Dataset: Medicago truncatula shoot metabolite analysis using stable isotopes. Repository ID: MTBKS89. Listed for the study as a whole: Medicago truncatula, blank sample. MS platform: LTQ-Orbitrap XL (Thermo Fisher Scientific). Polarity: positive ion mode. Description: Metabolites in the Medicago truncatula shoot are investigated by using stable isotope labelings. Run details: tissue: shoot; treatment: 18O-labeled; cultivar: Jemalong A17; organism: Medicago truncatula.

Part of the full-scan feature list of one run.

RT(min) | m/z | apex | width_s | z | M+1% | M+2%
23.18 | 430.171 | 3.5e5 | 7 | 1 | 21 | 12
23.18 | 395.134 | 2.0e5 | 7 | - | - | -
23.18 | 435.127 | 1.5e5 | 7 | - | - | -
23.21 | 351.158 | 4.9e5 | 9 | 1 | 16 | -
23.21 | 471.258 | 2.3e5 | 16 | 1 | 24 | 17
23.21 | 442.229 | 2.0e5 | 9 | 1 | 20 | -
23.21 | 428.242 | 1.6e5 | 7 | - | - | -
23.21 | 425.202 | 1.6e5 | 9 | - | - | -
23.21 | 426.238 | 1.1e5 | 7 | - | - | -
23.24 | 437.140 | 1.8e5 | 8 | 1 | 26 | -
23.24 | 393.186 | 1.8e5 | 8 | - | - | -
23.24 | 451.218 | 1.6e5 | 8 | - | - | -
23.24 | 217.067 | 1.6e5 | 12 | 2 | 19 | -
23.24 | 797.335 | 1.4e5 | 7 | 1 | 51 | -
23.24 | 410.213 | 1.4e5 | 12 | - | - | -
23.24 | 410.191 | 1.4e5 | 8 | - | - | -
23.24 | 673.300 | 1.1e5 | 14 | 1 | 31 | 103
23.24 | 468.245 | 1.1e5 | 8 | - | - | -
23.27 | 357.155 | 6.7e5 | 8 | 1 | 19 | 9
23.27 | 412.150 | 5.7e5 | 8 | 2 | 38 | -
23.27 | 431.123 | 4.9e5 | 8 | 1 | 14 | -
23.27 | 127.112 | 3.4e5 | 8 | 1 | 10 | -
23.27 | 236.578 | 3.4e5 | 8 | 1 | 12 | -
23.27 | 109.101 | 2.7e5 | 8 | - | - | -
23.27 | 431.132 | 2.4e5 | 10 | - | - | -
23.27 | 946.383 | 1.9e5 | 8 | 1 | 54 | -
23.27 | 608.234 | 1.7e5 | 6 | - | - | -
23.27 | 823.292 | 1.6e5 | 8 | - | - | -
23.27 | 447.096 | 1.5e5 | 8 | 1 | 16 | -
23.29 | 532.232 | 4.8e5 | 8 | 1 | 28 | -
23.29 | 477.200 | 2.7e5 | 10 | 1 | 23 | -
23.29 | 557.270 | 2.6e5 | 9 | 1 | 25 | 18
23.29 | 530.228 | 2.3e5 | 8 | 1 | 30 | -
23.29 | 626.280 | 2.3e5 | 8 | 1 | 29 | -
23.29 | 664.329 | 1.9e5 | 8 | 1 | 28 | -
23.29 | 477.211 | 1.6e5 | 8 | - | - | -
23.29 | 209.143 | 1.6e5 | 8 | - | - | -
23.29 | 581.304 | 1.6e5 | 9 | - | - | -
23.29 | 393.167 | 1.2e5 | 12 | - | - | -
23.32 | 354.176 | 2.0e5 | 11 | 1 | 14 | -
